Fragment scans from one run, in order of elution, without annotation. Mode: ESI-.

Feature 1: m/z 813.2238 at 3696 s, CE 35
323.3304 (9)
453.8756 (17)
482.3461 (14)
537.3423 (16)
543.4266 (11)
545.0440 (20)
587.2259 (71)
635.2928 (14)
637.5948 (14)
647.2750 (10)
725.6202 (11)
745.4153 (9)
753.4549 (18)
766.5352 (14)
769.1718 (100)
776.4674 (14)
794.3124 (17)
795.5406 (32)

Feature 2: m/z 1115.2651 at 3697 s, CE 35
366.9182 (5)
557.4374 (4)
658.3106 (4)
659.1686 (15)
660.2966 (7)
703.5324 (8)
704.2717 (5)
985.8379 (3)
1027.3507 (24)
1028.1027 (100)
1042.3613 (4)
1070.6562 (10)
1072.0479 (67)

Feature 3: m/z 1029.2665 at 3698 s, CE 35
659.0369 (4)
660.0945 (5)
821.1124 (4)
985.2007 (11)
986.0469 (100)

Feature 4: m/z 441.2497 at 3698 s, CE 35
137.1030 (5)
161.0196 (14)
203.2600 (8)
231.7677 (8)
237.1842 (7)
321.1569 (6)
339.2291 (22)
345.1439 (7)
355.0215 (6)
361.1856 (10)
381.2115 (100)
395.0906 (22)
397.3289 (6)
399.2990 (17)
405.4554 (11)
406.0932 (12)
423.3503 (23)
425.8035 (8)

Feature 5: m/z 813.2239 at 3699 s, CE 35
268.8393 (14)
305.3552 (16)
433.0237 (23)
475.4414 (21)
543.4515 (26)
545.3111 (33)
587.1975 (62)
605.3589 (100)
637.5159 (24)
704.6049 (17)
707.5053 (31)
751.4261 (17)
753.3304 (15)
767.2183 (24)
769.4166 (79)
771.2672 (34)
783.2781 (15)
795.3117 (45)

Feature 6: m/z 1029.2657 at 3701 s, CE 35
659.7754 (7)
821.8766 (5)
985.4564 (17)
986.2371 (100)

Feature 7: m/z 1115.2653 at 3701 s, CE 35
367.2816 (4)
508.3143 (3)
659.1069 (4)
660.1418 (18)
666.5066 (4)
703.3159 (7)
703.9894 (3)
839.2167 (5)
857.7188 (5)
863.3865 (4)
864.3741 (6)
986.4565 (4)
1027.0461 (11)
1028.1458 (100)
1069.4856 (4)
1070.9237 (8)
1072.1174 (68)
1080.4265 (4)

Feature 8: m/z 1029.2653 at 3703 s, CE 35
659.1654 (7)
703.0000 (3)
821.1729 (7)
985.1748 (100)

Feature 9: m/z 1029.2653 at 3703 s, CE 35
659.2728 (6)
822.2450 (5)
944.1749 (7)
985.0076 (15)
986.1887 (100)
1011.7137 (3)

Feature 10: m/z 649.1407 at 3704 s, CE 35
605.2352 (100)
616.6422 (4)
630.5931 (6)
631.3033 (16)

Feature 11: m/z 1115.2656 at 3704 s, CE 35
514.0067 (5)
658.6373 (6)
659.2982 (3)
676.6945 (3)
703.4471 (13)
839.8645 (9)
965.9375 (4)
967.6604 (3)
984.3955 (3)
985.2471 (18)
1027.4043 (6)
1028.0243 (100)
1032.3066 (16)
1043.6116 (4)
1071.4500 (10)
1072.1287 (80)
1084.2089 (7)
1097.2065 (4)

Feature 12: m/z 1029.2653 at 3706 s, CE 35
659.1244 (8)
821.1326 (6)
985.1410 (100)

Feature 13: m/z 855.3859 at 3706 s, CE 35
457.0570 (10)
533.4822 (11)
561.0396 (13)
587.4341 (10)
651.4156 (14)
703.6638 (17)
725.2001 (18)
748.7346 (21)
795.3832 (12)
811.2635 (100)
813.6526 (54)
817.2807 (19)
824.3882 (16)
827.0639 (22)
828.8486 (47)
831.7859 (13)
833.1558 (14)
837.3453 (31)

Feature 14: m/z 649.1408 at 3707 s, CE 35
503.1843 (3)
604.5827 (14)
605.2907 (100)
631.1555 (14)

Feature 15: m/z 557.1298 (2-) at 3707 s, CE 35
513.1210 (100)
535.0207 (10)

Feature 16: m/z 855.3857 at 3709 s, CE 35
431.0569 (26)
486.3590 (18)
563.1121 (22)
663.1555 (17)
679.3604 (15)
707.0922 (26)
723.1305 (26)
764.9105 (48)
779.1113 (37)
793.2067 (17)
795.3066 (81)
804.6833 (17)
809.2272 (29)
811.0723 (100)
813.3985 (60)
822.9388 (52)
834.9990 (24)
837.2094 (17)

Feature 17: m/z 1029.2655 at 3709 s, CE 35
659.2113 (5)
702.9136 (5)
821.2737 (7)
985.1887 (100)

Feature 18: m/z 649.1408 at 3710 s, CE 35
502.2787 (6)
604.6855 (20)
605.3452 (100)
616.2411 (6)
617.2820 (5)
617.9423 (5)
631.1849 (14)

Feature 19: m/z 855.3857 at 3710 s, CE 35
291.0007 (59)
471.4906 (57)
475.0731 (43)
484.7571 (41)
520.2078 (34)
533.4390 (100)
554.5389 (71)
564.1671 (45)
588.0845 (49)
605.2604 (26)
679.5923 (56)
680.3119 (50)
733.3415 (42)
744.9024 (45)
793.2316 (57)
794.2970 (65)
814.6141 (50)
819.8500 (73)

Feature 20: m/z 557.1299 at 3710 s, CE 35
471.1321 (4)
513.1109 (100)
535.0687 (8)

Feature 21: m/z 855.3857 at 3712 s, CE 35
344.1476 (15)
389.4289 (14)
545.1687 (32)
577.5507 (22)
595.6902 (16)
599.1597 (34)
678.3582 (18)
679.1486 (16)
705.3981 (35)
761.3509 (44)
811.2903 (100)
813.3538 (23)
819.3952 (13)
823.3571 (18)
834.4698 (16)
835.4295 (16)
837.2330 (43)
840.4346 (26)

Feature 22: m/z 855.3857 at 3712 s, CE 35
397.2985 (37)
472.4925 (20)
507.9738 (16)
564.4559 (13)
602.4556 (38)
632.1522 (13)
634.7138 (34)
641.1382 (22)
680.2637 (21)
726.1533 (24)
768.5923 (35)
770.0289 (14)
793.3107 (47)
810.2017 (59)
812.1336 (100)
814.2164 (23)
824.2266 (71)
838.3007 (27)

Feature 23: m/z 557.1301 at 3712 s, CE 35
513.1812 (100)

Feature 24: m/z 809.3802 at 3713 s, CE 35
397.1833 (14)
415.2143 (15)
559.1660 (100)
577.1499 (48)

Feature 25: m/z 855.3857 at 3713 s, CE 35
545.1144 (11)
548.0695 (10)
605.0865 (12)
623.2914 (11)
624.4252 (13)
663.3707 (12)
727.3496 (12)
739.4329 (11)
764.8707 (14)
781.7132 (11)
783.3046 (11)
810.8784 (31)
812.1053 (9)
813.0807 (100)
813.7067 (44)
817.5018 (9)
825.5038 (11)
839.0527 (30)

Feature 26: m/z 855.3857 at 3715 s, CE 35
398.9521 (37)
561.4391 (57)
587.3527 (67)
662.1610 (28)
687.8741 (27)
769.9153 (32)
776.2409 (38)
785.0569 (28)
788.8884 (46)
795.2354 (51)
796.4581 (29)
808.2360 (59)
812.1000 (100)
814.6589 (38)
817.0251 (28)
824.1035 (37)
833.7762 (33)
837.2844 (47)

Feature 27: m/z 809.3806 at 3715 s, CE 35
397.2206 (17)
415.2568 (12)
559.1708 (100)
577.2238 (51)
647.0084 (3)

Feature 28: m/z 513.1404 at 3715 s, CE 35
145.0251 (3)
162.9658 (54)
291.1226 (16)
325.2657 (7)
349.2170 (100)
367.2990 (26)
380.9349 (5)
431.3178 (6)
466.3171 (7)
467.0809 (10)
469.2816 (54)
470.1758 (4)
495.0988 (13)
504.2125 (3)

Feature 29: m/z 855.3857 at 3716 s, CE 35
367.2960 (5)
463.3926 (7)
545.0066 (6)
555.3339 (9)
587.1352 (9)
679.1004 (7)
695.1016 (10)
727.4831 (6)
767.5522 (5)
785.4175 (8)
796.8396 (5)
797.6114 (11)
809.5031 (7)
811.2946 (5)
812.5295 (20)
813.3203 (100)
834.8288 (10)
839.1887 (22)

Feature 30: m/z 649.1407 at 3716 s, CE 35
400.3197 (4)
471.0778 (5)
532.1394 (4)
559.9962 (4)
561.6131 (4)
588.4290 (4)
589.5794 (4)
604.7578 (9)
606.2661 (100)
618.0923 (4)
632.2187 (11)

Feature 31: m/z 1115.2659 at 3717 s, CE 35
356.7700 (4)
553.3063 (3)
587.2498 (3)
659.0540 (11)
702.8748 (10)
703.5296 (5)
839.5286 (4)
966.2244 (5)
985.1854 (4)
1027.1067 (100)
1028.9403 (8)
1039.7244 (3)
1070.8699 (51)

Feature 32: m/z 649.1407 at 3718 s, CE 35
284.2740 (6)
502.9372 (4)
530.1544 (5)
534.2985 (5)
547.1293 (3)
578.2684 (6)
587.2807 (3)
588.4407 (5)
589.6631 (4)
603.8989 (6)
605.4715 (24)
606.3155 (100)
616.9520 (3)
632.2402 (8)

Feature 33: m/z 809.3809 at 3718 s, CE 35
397.2799 (18)
415.2935 (14)
485.2466 (3)
535.4444 (6)
559.2426 (100)
577.2022 (52)
579.3436 (3)
765.4123 (5)
791.4461 (7)

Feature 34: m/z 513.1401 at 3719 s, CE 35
163.0710 (41)
187.0429 (4)
291.1480 (21)
325.2724 (4)
349.1620 (100)
367.1536 (18)
425.2987 (6)
453.2947 (4)
466.9594 (5)
469.1860 (39)
470.6694 (6)

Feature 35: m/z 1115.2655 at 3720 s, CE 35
366.9841 (8)
513.3608 (4)
659.0842 (14)
702.9247 (7)
736.3577 (5)
985.4177 (5)
1027.0243 (100)
1041.0598 (4)
1070.9346 (58)
1097.3615 (7)

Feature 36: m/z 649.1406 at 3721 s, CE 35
502.0801 (4)
578.4121 (9)
586.6135 (3)
589.9947 (8)
600.2746 (7)
603.7653 (7)
605.1420 (11)
606.2322 (100)
617.2045 (11)
631.2764 (5)
632.2148 (25)

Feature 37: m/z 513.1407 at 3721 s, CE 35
163.0268 (37)
291.0896 (9)
349.1849 (100)
366.9723 (12)
395.2781 (4)
453.4167 (4)
469.0947 (45)
469.9233 (4)
491.1279 (6)
491.7576 (3)
495.2247 (5)

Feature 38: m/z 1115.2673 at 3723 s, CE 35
367.1701 (3)
557.5791 (3)
658.6616 (4)
659.3251 (6)
703.0653 (4)
921.1654 (3)
934.7592 (4)
985.2637 (6)
1027.0063 (100)
1029.0685 (15)
1071.0234 (48)
1096.6462 (8)
1105.8168 (11)

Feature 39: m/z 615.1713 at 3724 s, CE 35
235.2382 (13)
307.1426 (28)
325.2298 (7)
425.1111 (21)
427.2758 (53)
451.1937 (37)
468.4918 (11)
469.2499 (78)
471.2125 (100)
482.8660 (9)
509.1428 (14)
513.0305 (33)
536.7648 (8)
553.2258 (33)
569.1290 (8)
571.1946 (86)
596.5917 (8)
597.2775 (16)

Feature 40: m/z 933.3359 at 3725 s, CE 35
299.0649 (5)
355.1928 (3)
385.1606 (5)
391.2408 (4)
397.4791 (7)
415.2267 (16)
499.0994 (20)
545.0770 (3)
635.2200 (4)
641.2199 (3)
719.7216 (5)
751.6484 (6)
757.2834 (5)
781.3841 (4)
799.2225 (69)
864.7612 (4)
889.2374 (100)
915.2796 (7)

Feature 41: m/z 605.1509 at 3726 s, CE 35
269.0698 (100)
311.1263 (4)
443.2555 (6)
455.2574 (4)
473.1728 (36)
545.1887 (36)
563.1590 (79)
569.3200 (4)
587.3350 (8)

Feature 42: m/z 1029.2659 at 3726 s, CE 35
659.1327 (4)
677.3359 (3)
844.6154 (3)
944.0712 (6)
952.3903 (5)
985.1404 (14)
986.0905 (100)
998.1270 (8)
1012.6840 (8)

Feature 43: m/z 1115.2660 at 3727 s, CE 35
367.1789 (11)
374.3897 (10)
642.2006 (7)
659.3624 (11)
660.1544 (10)
756.7725 (7)
907.8917 (6)
912.0953 (6)
995.5283 (11)
1002.0658 (7)
1028.1958 (100)
1038.0081 (4)
1070.1840 (6)
1071.9415 (82)
1082.8579 (4)
1097.5768 (11)
1098.6780 (4)
1100.3142 (7)

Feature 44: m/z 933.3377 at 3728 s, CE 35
265.2220 (4)
295.1183 (4)
433.2115 (9)
481.5566 (4)
499.4102 (6)
586.7943 (5)
757.3122 (5)
761.0440 (8)
765.2114 (5)
797.1660 (11)
799.1660 (57)
811.3946 (5)
813.4540 (4)
842.7646 (8)
844.5146 (3)
871.1943 (5)
889.2833 (100)
915.0321 (6)

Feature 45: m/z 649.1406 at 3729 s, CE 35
587.0917 (4)
605.0961 (100)
616.3855 (3)
631.2988 (6)

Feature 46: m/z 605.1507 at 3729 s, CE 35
269.0477 (100)
311.1554 (3)
443.2103 (5)
473.1343 (29)
545.2094 (34)
561.3431 (3)
563.2015 (65)
569.3205 (3)
587.2385 (6)

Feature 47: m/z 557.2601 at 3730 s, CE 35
471.1558 (3)
513.0850 (100)
534.9546 (4)
539.2821 (4)

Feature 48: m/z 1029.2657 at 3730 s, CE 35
325.1545 (3)
605.1665 (5)
659.1520 (4)
865.2031 (7)
913.5012 (4)
985.1449 (100)
985.9449 (3)

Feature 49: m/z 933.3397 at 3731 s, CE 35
415.3933 (10)
499.2683 (5)
589.3791 (4)
633.4800 (4)
751.1471 (8)
799.0350 (13)
809.2600 (3)
811.3043 (4)
883.2051 (4)
887.1378 (4)
889.2896 (100)
902.0972 (7)
915.5615 (6)

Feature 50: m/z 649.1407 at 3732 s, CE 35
577.2596 (3)
587.3085 (4)
605.2120 (100)
631.2058 (7)

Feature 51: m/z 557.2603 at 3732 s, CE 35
471.1447 (4)
497.2770 (3)
513.0566 (100)
539.3535 (4)

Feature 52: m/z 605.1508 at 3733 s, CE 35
269.1331 (100)
311.2076 (4)
443.2840 (4)
473.2182 (29)
545.1893 (36)
561.3702 (3)
563.2564 (72)
569.3560 (4)
587.2643 (6)

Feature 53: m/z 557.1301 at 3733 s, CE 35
471.1325 (4)
497.2978 (4)
513.2051 (100)
539.2208 (5)

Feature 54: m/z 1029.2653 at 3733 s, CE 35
291.0332 (4)
367.1272 (6)
984.6860 (12)
985.3065 (100)
990.0236 (4)

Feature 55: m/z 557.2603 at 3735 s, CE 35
471.1341 (3)
513.1025 (100)
539.2439 (5)

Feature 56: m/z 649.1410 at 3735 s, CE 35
577.2175 (6)
605.2122 (100)
631.2458 (6)

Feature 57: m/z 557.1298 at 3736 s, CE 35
471.2319 (4)
497.3030 (3)
513.1567 (100)

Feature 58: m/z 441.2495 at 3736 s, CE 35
193.1471 (37)
225.0782 (12)
251.0978 (14)
253.0600 (19)
283.2396 (20)
309.2942 (17)
311.2294 (47)
318.2142 (13)
325.0568 (26)
335.2206 (39)
341.3057 (30)
351.1185 (18)
381.2198 (49)
395.1379 (71)
397.3055 (100)
413.1148 (16)
420.8669 (18)
423.3318 (60)

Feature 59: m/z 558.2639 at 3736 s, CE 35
175.1355 (5)
493.9327 (4)
497.2036 (13)
512.4945 (5)
514.2834 (100)
521.2988 (7)
535.3415 (7)
539.3107 (23)

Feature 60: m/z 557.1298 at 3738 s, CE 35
513.1245 (100)
539.4196 (4)

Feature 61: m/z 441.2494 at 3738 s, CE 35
195.1240 (11)
219.0753 (15)
235.2005 (12)
237.1621 (34)
249.0624 (25)
253.1708 (32)
311.3601 (11)
327.0043 (14)
343.1545 (16)
378.2000 (17)
381.2805 (61)
383.1960 (11)
385.1217 (10)
394.6526 (84)
397.2534 (30)
405.4517 (27)
421.4014 (14)
422.9714 (100)

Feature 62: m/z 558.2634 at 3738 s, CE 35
174.9244 (7)
472.3375 (3)
497.3514 (10)
514.0624 (100)
535.4244 (4)
539.3042 (13)

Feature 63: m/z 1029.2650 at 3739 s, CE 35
291.2979 (4)
366.9867 (3)
564.1610 (3)
588.2906 (4)
659.1536 (5)
820.9799 (8)
942.4677 (3)
943.4308 (5)
985.1249 (100)
1007.0194 (6)
1010.3047 (7)

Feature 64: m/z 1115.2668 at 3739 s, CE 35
317.2716 (7)
514.3630 (5)
660.2635 (7)
678.3577 (5)
793.0966 (13)
839.0892 (14)
839.9346 (17)
854.3765 (5)
915.3290 (9)
960.3389 (8)
985.3982 (13)
1028.1309 (100)
1030.9189 (6)
1071.6274 (38)
1072.2527 (21)
1080.4976 (11)
1097.3875 (24)
1098.5244 (12)

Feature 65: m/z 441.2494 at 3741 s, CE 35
128.9339 (8)
216.1405 (15)
233.0593 (11)
243.2232 (9)
249.2201 (7)
253.2465 (7)
279.1558 (9)
316.1309 (6)
331.1097 (10)
341.2820 (8)
353.2849 (26)
381.1122 (45)
383.3342 (20)
394.9037 (100)
397.1612 (25)
421.3183 (22)
422.9951 (61)
423.9880 (22)

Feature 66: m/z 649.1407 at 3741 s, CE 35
285.2874 (3)
455.1868 (3)
461.3073 (3)
473.5652 (4)
570.4753 (4)
574.2302 (8)
575.5839 (3)
587.8616 (5)
590.2906 (4)
603.3458 (3)
604.3436 (4)
605.5916 (100)
606.3047 (97)
617.6382 (6)
618.2977 (4)
631.9517 (22)

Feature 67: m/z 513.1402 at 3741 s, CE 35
163.0518 (45)
291.1735 (4)
325.1810 (5)
349.1478 (100)
367.1464 (13)
393.2843 (3)
409.4191 (6)
455.3610 (3)
467.3644 (4)
469.1951 (55)
470.8309 (6)
491.2851 (4)

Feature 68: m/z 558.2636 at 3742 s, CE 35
174.9421 (5)
472.3705 (4)
497.3428 (8)
498.0134 (5)
513.7211 (65)
514.3311 (100)
535.5274 (7)
536.3774 (3)
539.3791 (12)
540.3445 (5)

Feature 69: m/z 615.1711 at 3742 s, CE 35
307.2037 (22)
325.2150 (6)
349.3402 (8)
408.2479 (6)
409.4080 (7)
427.1636 (28)
451.2832 (18)
469.1963 (81)
471.1145 (100)
509.2565 (29)
512.7977 (7)
513.4691 (13)
552.9628 (13)
567.3116 (11)
570.6775 (15)
571.3055 (48)
578.8942 (6)
597.1605 (16)

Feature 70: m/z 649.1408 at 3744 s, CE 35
472.2132 (3)
578.2131 (7)
587.3290 (14)
588.5424 (4)
603.6230 (4)
605.3494 (100)
606.3912 (100)
617.0335 (11)
631.6841 (13)

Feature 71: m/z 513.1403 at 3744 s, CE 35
163.0609 (46)
187.1060 (4)
291.1459 (8)
325.0883 (7)
349.2025 (100)
362.1748 (4)
367.0649 (10)
381.2246 (4)
425.1116 (4)
440.1729 (5)
453.2164 (7)
466.9376 (7)
469.2364 (53)
471.0357 (4)
481.4328 (4)
495.3920 (7)

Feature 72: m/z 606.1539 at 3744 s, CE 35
269.0551 (96)
270.1090 (89)
311.0905 (4)
312.1721 (7)
444.2554 (6)
456.1172 (6)
473.4697 (17)
474.2458 (37)
546.3134 (51)
562.1837 (9)
563.6550 (30)
564.2658 (100)
587.3089 (4)
588.2863 (8)

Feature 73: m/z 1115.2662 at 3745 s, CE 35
327.3730 (4)
545.0580 (4)
821.4202 (13)
839.4509 (100)
840.4490 (6)
927.2616 (7)
984.8308 (11)
985.4839 (53)
1026.9661 (31)
1053.2810 (6)
1070.8164 (25)
1071.6288 (6)
1079.5486 (5)
1096.3896 (13)
1097.4944 (88)

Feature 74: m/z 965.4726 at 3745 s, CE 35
319.2047 (10)
337.0362 (32)
555.3589 (8)
573.2647 (11)
661.3293 (7)
687.0666 (3)
833.2534 (4)
859.2685 (16)
877.4171 (100)
903.4409 (9)
921.3256 (16)
947.4521 (16)

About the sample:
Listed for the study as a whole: Petroselinum crispum, blank sample
Instrument: LTQ-FT (Thermo Fisher Scientific)
Sample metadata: organism: Petroselinum crispum; cultivar: Paramount; treatment: greenhouse grown, 15N labeled; tissue: shoot
Study: LC-MS analysis of parsley
